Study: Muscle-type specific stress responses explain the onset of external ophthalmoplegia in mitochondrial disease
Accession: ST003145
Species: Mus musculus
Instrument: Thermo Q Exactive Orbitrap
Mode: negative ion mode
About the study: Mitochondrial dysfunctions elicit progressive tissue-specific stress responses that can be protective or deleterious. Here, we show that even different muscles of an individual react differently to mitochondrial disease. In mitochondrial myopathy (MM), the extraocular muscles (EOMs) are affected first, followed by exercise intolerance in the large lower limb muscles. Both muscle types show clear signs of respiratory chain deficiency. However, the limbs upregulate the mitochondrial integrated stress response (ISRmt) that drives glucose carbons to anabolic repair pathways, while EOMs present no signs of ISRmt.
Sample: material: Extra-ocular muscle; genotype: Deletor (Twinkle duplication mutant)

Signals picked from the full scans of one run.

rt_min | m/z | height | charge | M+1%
9.92 | 247.040 | 4.2e5 | - | -
9.92 | 269.249 | 3.1e5 | - | -
9.92 | 72.943 | 2.1e5 | - | -
9.92 | 306.076 | 1.2e5 | - | -
9.92 | 130.023 | 1.1e5 | - | -
9.94 | 215.033 | 5.2e6 | 1 | 6
9.94 | 173.093 | 1.5e6 | - | -
9.94 | 236.078 | 5.1e5 | - | -
9.96 | 197.808 | 9.1e5 | - | -
9.96 | 173.009 | 7.3e5 | - | -
9.96 | 179.056 | 6.8e5 | - | -
9.96 | 272.054 | 6.1e5 | - | -
9.96 | 117.020 | 5.1e5 | - | -
9.96 | 134.865 | 2.5e5 | - | -
9.97 | 128.035 | 4.9e5 | - | -
9.97 | 152.872 | 3.5e5 | - | -
9.97 | 192.023 | 3.3e5 | - | -
9.97 | 82.954 | 3.0e5 | - | -
9.97 | 274.051 | 2.5e5 | - | -
9.97 | 193.027 | 2.2e5 | - | -
9.97 | 154.869 | 2.0e5 | - | -
9.97 | 116.036 | 2.0e5 | - | -
9.97 | 189.004 | 1.6e5 | - | -
9.99 | 145.014 | 1.3e6 | - | -
9.99 | 157.051 | 2.4e5 | - | -
10.01 | 139.985 | 2.2e6 | - | -
10.01 | 60.988 | 8.6e5 | - | -
10.01 | 141.980 | 2.3e5 | - | -
10.01 | 231.087 | 1.7e5 | - | -
10.03 | 199.001 | 6.8e5 | - | -
10.03 | 383.114 | 5.7e5 | - | -
10.05 | 60.991 | 4.9e6 | - | -
10.05 | 61.004 | 8.7e5 | - | -
10.05 | 185.013 | 2.5e5 | - | -
10.05 | 129.092 | 2.1e5 | - | -
10.05 | 664.118 | 2.0e5 | - | -
10.07 | 572.081 | 3.2e6 | 1 | 17
10.07 | 285.536 | 9.3e5 | - | -
10.07 | 166.975 | 2.3e5 | - | -
10.07 | 134.047 | 2.2e5 | - | -
10.09 | 542.069 | 3.5e5 | - | -
10.11 | 256.236 | 9.6e5 | - | -
10.11 | 125.001 | 2.7e5 | - | -
10.13 | 290.088 | 3.1e5 | - | -
10.13 | 270.531 | 2.4e5 | - | -
10.15 | 60.980 | 2.8e6 | - | -
10.15 | 60.998 | 1.0e6 | - | -
10.15 | 429.126 | 7.6e5 | - | -
10.17 | 90.972 | 4.6e5 | - | -
10.17 | 199.170 | 2.2e5 | - | -
10.21 | 308.099 | 1.3e6 | - | -
10.21 | 131.035 | 3.1e5 | - | -
10.21 | 62.013 | 2.4e5 | - | -
10.21 | 189.077 | 2.3e5 | - | -
10.23 | 94.981 | 9.6e5 | - | -
10.23 | 297.244 | 2.4e5 | - | -
10.25 | 195.051 | 2.6e6 | - | -
10.25 | 135.066 | 1.8e6 | - | -
10.25 | 318.077 | 2.6e5 | - | -
10.27 | 299.054 | 9.8e5 | - | -
10.27 | 211.001 | 5.8e5 | - | -
10.27 | 149.023 | 3.5e5 | - | -
10.29 | 217.049 | 3.9e5 | - | -
10.29 | 203.092 | 3.0e5 | - | -
10.29 | 185.082 | 2.6e5 | - | -
10.30 | 60.981 | 3.5e6 | - | -
10.30 | 60.997 | 1.6e6 | - | -
10.30 | 60.997 | 9.8e5 | - | -
10.30 | 240.112 | 3.8e5 | - | -
10.30 | 115.040 | 3.6e5 | - | -
10.30 | 156.013 | 3.4e5 | - | -
10.30 | 87.045 | 3.1e5 | - | -
10.30 | 168.078 | 2.3e5 | - | -
10.32 | 479.237 | 6.1e5 | - | -
10.32 | 397.159 | 5.3e5 | - | -
10.32 | 213.078 | 2.4e5 | - | -
10.32 | 89.002 | 1.8e5 | - | -
10.34 | 157.037 | 2.2e6 | - | -
10.34 | 159.066 | 1.6e6 | - | -
10.34 | 187.061 | 5.5e5 | - | -
10.36 | 118.051 | 3.8e6 | - | -
10.36 | 143.071 | 1.6e5 | - | -
10.38 | 181.072 | 1.3e6 | - | -
10.40 | 165.041 | 2.2e6 | - | -
10.40 | 209.030 | 7.8e5 | - | -
10.40 | 60.010 | 4.8e5 | - | -
10.40 | 74.025 | 3.4e5 | - | -
10.42 | 124.007 | 4.8e6 | - | -
10.42 | 59.985 | 2.9e5 | - | -
10.44 | 147.030 | 1.3e6 | - | -
10.44 | 121.030 | 7.7e5 | - | -
10.44 | 72.009 | 5.7e5 | - | -
10.44 | 274.177 | 2.6e5 | - | -
10.44 | 59.997 | 2.5e5 | - | -
10.44 | 175.061 | 2.0e5 | - | -
10.46 | 60.990 | 1.5e6 | - | -
10.46 | 189.077 | 3.4e5 | - | -
10.46 | 119.035 | 2.8e5 | - | -
10.46 | 62.013 | 2.5e5 | - | -
10.46 | 103.015 | 2.4e5 | - | -
